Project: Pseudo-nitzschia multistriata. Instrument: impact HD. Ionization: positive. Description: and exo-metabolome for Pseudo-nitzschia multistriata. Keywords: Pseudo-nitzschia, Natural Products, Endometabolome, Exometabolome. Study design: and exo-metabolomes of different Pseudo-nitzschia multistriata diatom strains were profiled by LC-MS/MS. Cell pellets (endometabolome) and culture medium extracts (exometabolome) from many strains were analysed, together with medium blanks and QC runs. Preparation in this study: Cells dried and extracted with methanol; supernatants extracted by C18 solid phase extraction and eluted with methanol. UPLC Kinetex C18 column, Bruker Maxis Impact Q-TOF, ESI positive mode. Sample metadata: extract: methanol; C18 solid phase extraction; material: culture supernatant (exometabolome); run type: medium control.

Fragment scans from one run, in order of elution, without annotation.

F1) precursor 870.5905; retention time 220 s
strong (>30%): 870.5942
medium (5-30%): 123.0425 159.0838 177.1332 201.0741 211.1108 231.1201 266.1395 313.1671 337.1940 359.2115 411.2467 459.2876 513.3154 573.2567 782.5436 867.5386 868.5684

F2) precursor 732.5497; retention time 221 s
strong (>30%): 89.0151 133.0501 177.0836
medium (5-30%): 85.0563 97.0582 117.0511 131.0347 169.1651 213.1975 221.1147 257.2288 301.2600 344.3027 355.2396 399.2613 649.4499 715.5199 732.5488

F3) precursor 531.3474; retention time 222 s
strong (>30%): 531.3489
medium (5-30%): 473.3394
weak (<5%): 89.0167 121.0283 121.0638 123.0425 123.0781 133.0498 137.0948 165.0644 177.0832 209.0880 233.1678 277.1974 331.1156 474.3419 529.3666 529.4013

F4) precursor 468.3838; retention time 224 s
strong (>30%): 89.0158 133.0501
medium (5-30%): 85.0566 109.0611 111.0776 113.0939 119.0485 123.0420 134.0522 145.0671 169.1662 177.0826 195.0959 257.2267 283.1575 325.1847 465.3091 466.5285

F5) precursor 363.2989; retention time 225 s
strong (>30%): 251.0271
medium (5-30%): 85.0557 105.0292 109.0610 117.0283 119.0454 121.0662 133.0291 133.0625 135.0831 145.0682 153.0367 175.1180 187.0835 233.0171 252.0329 361.2229 361.2583

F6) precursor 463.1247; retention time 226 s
strong (>30%): 223.0402 225.0197 299.0456
medium (5-30%): 167.0250 207.0070 224.0410 226.0205 227.0151 281.0333 283.0139 284.9924 300.0462 301.0435 355.0581
weak (<5%): 266.9799 282.0339 285.9926 297.0654

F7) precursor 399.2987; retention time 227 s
strong (>30%): 399.2983
medium (5-30%): 148.9906 240.0797
weak (<5%): 95.0433 107.0448 109.0624 133.0665 138.0547 149.9938 164.0408 252.0451 266.0608 267.0661 268.0794 269.0816 296.1111 357.1344 369.1807

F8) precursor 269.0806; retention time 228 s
strong (>30%): 213.0121 241.0464 269.0807
medium (5-30%): 184.0057 197.0155 212.0043 214.0155 225.0133 226.0208 239.0303 240.0384 242.0495 253.0482 254.0555
weak (<5%): 136.9704 185.0127 227.0244 243.0447

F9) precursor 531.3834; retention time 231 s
strong (>30%): 119.0476 529.4043 531.3835
medium (5-30%): 114.0523 120.0509 123.0420 133.0292 357.2498
weak (<5%): 97.0242 117.0535 121.0275 121.0621 135.0462 139.0398 165.0612 177.0620 233.1674 277.1978

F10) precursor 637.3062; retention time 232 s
strong (>30%): 337.0103 393.0766 525.1769 581.2417 582.2449
medium (5-30%): 147.0835 239.0251 394.0804 469.1119 526.1801 583.2479 637.3063
weak (<5%): 295.0934 338.0143 470.1156

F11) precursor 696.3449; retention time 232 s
strong (>30%): 581.2413 582.2455 637.3065 659.2888
medium (5-30%): 337.0103 393.0763 525.1783 526.1802 583.2479 638.3112 660.2952
weak (<5%): 147.0828 394.0833 412.1652 469.1133 639.3087 677.3019 693.4705

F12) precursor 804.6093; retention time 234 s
strong (>30%): 89.0156 133.0502 177.0829
medium (5-30%): 85.0558 86.9991 117.0530 127.1115 131.0346 134.0545 178.0859 197.1992 221.1153 265.1446 285.2619 329.2916 787.5834 788.5867 804.6093

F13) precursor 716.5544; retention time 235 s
strong (>30%): 89.0156 133.0503 177.0829
medium (5-30%): 85.0558 117.0535 127.1125 197.2012 221.1142 241.2322 285.2625 317.1575 409.2101 567.3719 595.3671 627.3950 687.4150 699.5293 716.5574

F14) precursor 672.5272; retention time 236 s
strong (>30%): 89.0156 133.0500 177.0835
medium (5-30%): 85.0563 113.0927 117.0524 134.0548 197.2001 221.1156 241.2308 285.2619 329.2914 459.2730 655.5011 656.5018 672.5258
weak (<5%): 86.9993 141.1305

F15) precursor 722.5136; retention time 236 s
strong (>30%): 317.1581 722.5137
medium (5-30%): 257.1340 285.1326 289.1630 345.1591 349.1907 377.1842 409.2135 535.3423 567.3695 595.3673 596.3693 599.3951 627.3939 659.4212 687.4142 688.4210

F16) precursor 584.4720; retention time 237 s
strong (>30%): 89.0153 133.0503 177.0837
medium (5-30%): 83.0402 85.0568 97.0584 117.0510 127.1102 221.1152 282.2043 285.2657 368.3387 371.2132 558.0118 567.4437 581.3643 582.3757 582.8870

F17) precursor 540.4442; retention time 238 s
strong (>30%): 89.0156 133.0503 177.0826
medium (5-30%): 85.0559 221.1155 223.0419 283.1575 284.9929 285.2616 299.0445 327.1865 355.0579 356.0573 357.0534 523.4221 524.4229 537.3382 538.3407

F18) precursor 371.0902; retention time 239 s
strong (>30%): 284.9925 299.0454 369.2869
medium (5-30%): 72.9987 91.0137 167.0252 169.0050 266.9804 268.9600 269.9606 283.0122 285.9931 286.9900 300.0457 301.0434 303.0053 355.0587 368.4135

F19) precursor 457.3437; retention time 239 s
strong (>30%): 457.3440
medium (5-30%): 142.0883 160.1018 277.1248 411.2813 455.3238
weak (<5%): 109.0629 121.0616 123.0418 135.0442 143.0941 161.1059 233.1295 278.1284 279.1310 412.2817

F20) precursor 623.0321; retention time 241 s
strong (>30%): 477.9840 540.0027 623.0324
medium (5-30%): 283.2461 331.9398 351.9485 393.9610 413.9677 415.9649 455.9801 475.9895 541.0055 558.0145
weak (<5%): 289.9255 353.9452 457.9779

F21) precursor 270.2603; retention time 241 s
strong (>30%): 241.0484 270.2606
medium (5-30%): 74.0139 95.0442 99.0011 102.0505 105.0293 111.0403 119.0452 121.0644 123.0433 131.0489 133.0649 145.0673 159.0858 205.9676 213.0162 225.0153

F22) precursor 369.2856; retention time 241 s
strong (>30%): 243.1532 299.1476 311.2209
medium (5-30%): 95.0440 107.0460 111.0410 121.0259 199.0868 200.2121 243.0816 255.1554 284.9920 296.1967 299.0434 314.1619 324.3092 338.1972 369.2860

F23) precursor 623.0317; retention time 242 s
strong (>30%): 477.9837 540.0028 558.0139 623.0322
medium (5-30%): 289.9250 331.9394 351.9484 393.9604 413.9688 415.9639 455.9808 457.9748 475.9875 541.0035
weak (<5%): 291.9224 353.9420 395.9532 559.0172

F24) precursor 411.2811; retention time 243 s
strong (>30%): 355.2155 386.3537
medium (5-30%): 98.9423 109.0596 123.0438 198.1948 200.2115 228.2438 232.1492 282.2997 287.1465 301.1664 313.1665 356.2193 357.2250 368.3409 387.3558 396.3379

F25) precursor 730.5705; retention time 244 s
strong (>30%): 184.0453
medium (5-30%): 89.0158 115.0358 117.0539 123.0045 133.0502 177.0829 323.1701 343.1231 411.2925 686.4430 713.5482 727.5071
weak (<5%): 144.0150 181.0944 250.2333 263.1445 728.4840

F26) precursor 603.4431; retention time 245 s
strong (>30%): 603.4443
medium (5-30%): 133.0501
weak (<5%): 71.0375 89.0159 117.0535 166.0618 177.0843 221.1133 224.1206 263.1469 284.2753 289.1456 309.2646 333.1734 377.2058 600.4561 601.4141 601.4576

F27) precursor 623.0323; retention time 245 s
strong (>30%): 477.9844 540.0035 558.0141 623.0342
medium (5-30%): 289.9277 331.9383 351.9474 353.9445 393.9610 413.9665 415.9644 455.9807 457.9752 475.9887 541.0063 621.4213
weak (<5%): 125.9535 395.9545

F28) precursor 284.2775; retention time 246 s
strong (>30%): 284.2778
medium (5-30%): 88.0312 102.0499
weak (<5%): 74.0128 83.0400 85.0552 95.0426 97.0212 97.0576 100.0355 114.0517 116.0691 121.0636 123.0435 130.0871 137.0621 144.1046 158.1235

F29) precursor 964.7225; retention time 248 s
strong (>30%): 89.0156 133.0503 177.0836 964.7230
medium (5-30%): 117.0524 131.0347 134.0537 141.1301 161.0867 169.1656 175.0678 221.1146 225.2361 313.2962 357.3230 947.6970 948.6997
weak (<5%): 86.9993

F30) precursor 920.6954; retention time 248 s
strong (>30%): 89.0155 133.0503 177.0834 920.6960
medium (5-30%): 85.0560 86.9990 117.0525 131.0347 134.0553 221.1153 225.2340 265.1434 269.2643 309.1751 313.2963 357.3239 903.6666 904.6711

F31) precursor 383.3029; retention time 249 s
strong (>30%): 383.3040
medium (5-30%): 95.0437 109.0603 137.0980 151.0789 200.2122 228.2472 257.1335 271.1494 284.2788 285.2796 343.1208 366.3643
weak (<5%): 98.9403 257.1714 278.2656 367.3654 381.2703

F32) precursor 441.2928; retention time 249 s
strong (>30%): 109.0607 123.0794 139.0402 149.0990 151.1160 167.1126 195.1116 438.4947 439.5009
medium (5-30%): 95.0424 111.0418 125.0578 141.0929 155.0386 181.0924 196.1173 367.2176 395.2844

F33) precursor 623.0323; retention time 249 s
strong (>30%): 477.9836 540.0038 558.0148 623.0327
medium (5-30%): 284.2770 331.9389 351.9473 393.9615 413.9681 415.9646 455.9817 457.9795 475.9878 541.0091 621.4116
weak (<5%): 289.9282 349.9512 559.0180

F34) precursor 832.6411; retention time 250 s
strong (>30%): 89.0154 133.0500 177.0831 832.6423
medium (5-30%): 85.0559 117.0523 131.0347 134.0542 141.1292 155.1485 175.0674 221.1145 225.2346 269.2650 313.2947 357.3238 815.6144 816.6196

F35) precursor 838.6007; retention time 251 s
strong (>30%): 838.5993
weak (<5%): 89.0160 835.5851

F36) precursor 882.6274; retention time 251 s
strong (>30%): 882.6255
medium (5-30%): 115.0717 123.0034 123.0797 133.0518 141.0601 147.0805 149.1027 343.1232 441.2381 444.2240 451.2777 465.3173 503.2964 837.5518 878.5986 879.5781 880.5970

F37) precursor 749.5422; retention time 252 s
strong (>30%): 749.5425
weak (<5%): 117.0538 133.0509 184.0438 310.2968 465.3194 661.4935 662.4881 747.5392

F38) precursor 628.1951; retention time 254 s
strong (>30%): 223.0405 284.9922 299.0455 355.0580 356.0585 359.0167
medium (5-30%): 167.0252 224.0411 225.0205 285.9929 300.0465 301.0432 303.0052 357.0560 360.0171 371.0908 373.0738 429.0815

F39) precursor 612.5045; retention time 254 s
strong (>30%): 223.0398 284.9924 299.0453 355.0578 356.0586
medium (5-30%): 72.9990 91.0135 133.0499 167.0257 225.0200 285.9940 286.9890 303.0058 357.0563 359.0161 360.0162 371.0901 373.0750

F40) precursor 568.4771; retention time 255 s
strong (>30%): 89.0158 133.0506 565.3707 566.3738
medium (5-30%): 85.0544 90.0198 97.0578 123.0790 134.0528 141.1295 177.0814 282.2658 283.1621 311.3019 327.1825 528.3784 551.4453 552.4473

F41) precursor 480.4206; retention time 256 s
strong (>30%): 133.0483 401.2792
medium (5-30%): 89.0154 123.0046 123.0433 131.0349 139.0401 160.0447 161.1004 188.0794 237.0876 239.1277 256.1222 402.2871 421.1707 477.3552 478.2863 478.3862

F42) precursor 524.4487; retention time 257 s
strong (>30%): 445.3074 522.5939
medium (5-30%): 124.0481 177.0826 446.3127 521.4128
weak (<5%): 102.0110 131.0348 166.0674 197.0520 237.0873 251.1064 270.2977 283.1585 401.2755 521.3286 521.3751 522.3969

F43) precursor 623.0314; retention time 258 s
strong (>30%): 477.9842 540.0030 558.0135 623.0325
medium (5-30%): 331.9400 351.9460 393.9594 413.9680 415.9642 455.9815 457.9768 475.9882 541.0060
weak (<5%): 289.9281 329.9437 373.9536 395.9555 621.4205

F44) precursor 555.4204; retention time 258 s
strong (>30%): 555.4208
medium (5-30%): 123.0063 123.0433 133.0486 153.0194 165.0235 179.0421 183.0361 237.0832 253.0861 284.9952 309.1539 355.0593 552.4004 552.4282 553.2892 553.3340 553.4141

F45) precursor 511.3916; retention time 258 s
strong (>30%): 511.3922
medium (5-30%): 95.0425 97.0217 123.0031 137.0228 137.0603 177.0600 193.0588 200.2114 207.0768 219.0737 238.0936 239.1040 508.2910 508.3510 509.2639 509.3773
weak (<5%): 211.0707

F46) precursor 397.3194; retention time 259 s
strong (>30%): 397.3187
medium (5-30%): 357.1344
weak (<5%): 95.0430 97.0599 123.0431 135.0819 140.0733 200.2097 209.0542 223.0693 228.2455 292.2822 310.2939 358.1345 359.1438 375.1406 395.1581 395.3096

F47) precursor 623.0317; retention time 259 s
strong (>30%): 477.9826 540.0026 558.0144 623.0323
medium (5-30%): 289.9241 331.9401 353.9427 393.9600 413.9667 415.9627 455.9808 475.9863 541.0048 621.4250
weak (<5%): 269.9181 391.9640 559.0157

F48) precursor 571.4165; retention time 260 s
strong (>30%): 571.4171
medium (5-30%): 489.3352
weak (<5%): 129.0560 181.0537 183.1456 195.0727 197.0529 209.0478 216.0980 237.0888 255.1038 287.1268 401.2784 490.3356 568.4572 569.3111 569.4059 569.4711

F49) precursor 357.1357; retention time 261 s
strong (>30%): 357.1359
medium (5-30%): 95.0426 97.0223 101.0177 123.0424 137.0987 149.1018 163.0396 179.0794 287.1424 298.2955 355.2657

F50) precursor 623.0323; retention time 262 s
strong (>30%): 477.9829 540.0035 558.0143 623.0318
medium (5-30%): 269.9191 291.9210 331.9401 351.9503 353.9441 393.9626 413.9676 415.9652 455.9808 457.9731 475.9879 541.0072 621.4243
weak (<5%): 620.4103

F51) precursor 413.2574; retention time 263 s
strong (>30%): 188.9883 301.1237 371.1523 413.2572
medium (5-30%): 109.0240 123.0021 170.9778 200.2105 209.0531 228.2503 302.1329 355.2149 356.2206 372.1553 394.3958 411.2183 411.3036 411.3350

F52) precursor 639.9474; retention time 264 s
strong (>30%): 89.0149 133.0505 166.0646 177.0837
medium (5-30%): 113.0207 144.0420 145.0683 165.0820 188.0757 221.1161 323.1296 377.2130 598.4006 637.3124 637.3867 637.4635 638.3038 638.3882

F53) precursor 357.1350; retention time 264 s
strong (>30%): 357.1346
medium (5-30%): 81.0242 83.0401 87.9756 123.0452 161.0638 179.0774 187.0855 223.0701 355.2736

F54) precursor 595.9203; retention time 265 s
strong (>30%): 89.0154 122.0578 133.0506 177.0829 221.1133 377.2035 421.2336
medium (5-30%): 124.0479 144.0437 188.0750 237.0905 283.1561 338.3285 361.1829 417.2468 569.3257 593.2837 593.4325

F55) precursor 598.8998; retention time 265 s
strong (>30%): 133.0508 598.8981
medium (5-30%): 89.0164 115.0365 124.0479 177.0861 237.0857 295.1337 313.1432 333.1735 338.3285 357.1416 377.2022 417.2482 421.2379 596.2835 597.3336 597.3859

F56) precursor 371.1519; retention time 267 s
strong (>30%): 368.4154 371.1510
medium (5-30%): 200.2129 242.9830 352.3433 369.4191
weak (<5%): 85.0189 111.0064 119.0463 121.0654 137.0241 163.0796 237.0886 299.0437 324.3338 369.1349 369.2157 369.2978

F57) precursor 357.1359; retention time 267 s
strong (>30%): 357.1366
medium (5-30%): 111.0037 113.0200 121.0632 123.0419 137.0591 147.0856 153.0567 355.2680
weak (<5%): 108.9649 119.0454 149.0989 169.0528 175.0848 228.9698 298.2571

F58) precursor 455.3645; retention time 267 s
strong (>30%): 455.3643
medium (5-30%): 371.1512 453.3476
weak (<5%): 109.0616 124.0486 149.0638 186.0842 228.2471 233.1290 234.1358 254.2244 315.2135 372.1586 389.1627 394.2988 408.4119 436.4059 453.2409

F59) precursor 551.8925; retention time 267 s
strong (>30%): 377.1777 378.1799 433.2404 434.2465 489.3076 511.2924
medium (5-30%): 89.0152 123.0423 133.0493 137.0627 177.0838 321.1103 322.1188 435.2495 471.3245 490.3157 512.2880 549.3751

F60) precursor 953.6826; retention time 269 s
strong (>30%): 953.6814
weak (<5%): 89.0157 113.0916 117.0539 131.0344 133.0490 134.0559 177.0823 178.0864 341.3236 949.7283 950.7322

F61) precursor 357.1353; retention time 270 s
strong (>30%): 357.1346
medium (5-30%): 94.0210 95.0413 109.0245 113.0212 121.0609 123.0427 123.0804 129.0532 133.0294 133.0668 153.0182 163.0808 355.2622
weak (<5%): 79.0053 102.0902 105.0304 124.0501

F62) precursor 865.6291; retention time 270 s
strong (>30%): 865.6294
weak (<5%): 89.0150 117.0529 133.0505 177.0839 202.1553 207.0991 861.6809 862.6768

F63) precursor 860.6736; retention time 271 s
strong (>30%): 89.0155 133.0502 177.0839 860.6725
medium (5-30%): 85.0571 113.0928 117.0514 134.0540 202.1542 219.1003 221.1130 253.2721 297.2983 341.3311 385.3606 843.6486
weak (<5%): 131.0319 175.0674

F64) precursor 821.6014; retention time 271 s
strong (>30%): 821.6017
weak (<5%): 89.0161 133.0506 177.0831 818.6629

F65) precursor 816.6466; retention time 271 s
strong (>30%): 89.0157 133.0500 177.0837 816.6454
medium (5-30%): 85.0561 87.0014 99.0746 111.0768 117.0524 134.0537 178.0880 221.1141 341.3291 342.3276 385.3615 547.3320 799.6173 800.6230

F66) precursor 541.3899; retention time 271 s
strong (>30%): 373.2295 387.2468
medium (5-30%): 81.0242 109.0248 110.0322 127.0384 141.0566 159.0154 187.0145 187.0694 201.1413 327.2213 359.2480 374.2331 388.2495 389.2462 405.2582 406.2607

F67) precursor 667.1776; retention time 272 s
strong (>30%): 167.0251 239.0735 359.0164 360.0170
medium (5-30%): 72.9992 91.0138 149.0120 225.0196 284.9926 299.0459 341.0047 355.0576 356.0591 357.1352 361.0151 418.9874 429.0804 430.0816

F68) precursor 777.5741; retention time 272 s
strong (>30%): 777.5739
weak (<5%): 89.0161 133.0508 184.0447

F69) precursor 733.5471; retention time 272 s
strong (>30%): 733.5474
weak (<5%): 536.5015

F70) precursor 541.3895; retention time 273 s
strong (>30%): 141.0566 373.2288 387.2467
medium (5-30%): 81.0246 109.0250 110.0316 127.0396 159.0147 187.0161 187.0677 201.1417 327.2192 359.2493 374.2321 388.2496 389.2485 405.2569 406.2617

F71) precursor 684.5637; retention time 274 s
strong (>30%): 89.0157 133.0501 177.0825 355.0563 357.1337 359.0184
medium (5-30%): 85.0564 221.1165 223.0399 284.9927 299.0445 356.0604 358.1378 360.0146 371.0917 371.1500 429.0843 684.5628

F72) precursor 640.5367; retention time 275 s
strong (>30%): 133.0506 177.0619 209.0925 241.0858 473.2874 487.3034 505.3155
medium (5-30%): 89.0155 149.0630 177.0817 201.1407 213.0873 413.2635 427.2791 441.2598 459.3081 474.2888 488.3069

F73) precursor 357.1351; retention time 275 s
strong (>30%): 357.1351
weak (<5%): 94.0240 95.0428 105.0294 109.0232 109.0623 111.0046 123.0420 123.0800 135.0460 135.0842 137.0620 138.0316 153.0571 186.1546 205.0986 245.0658 354.3583

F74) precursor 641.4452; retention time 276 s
strong (>30%): 149.0635 177.0613 209.0919 459.3082 473.2887 487.3039 488.3083
medium (5-30%): 121.0637 181.0941 201.1411 227.1040 255.1024 287.1326 395.2507 427.2802 441.2599 474.2899 505.3165
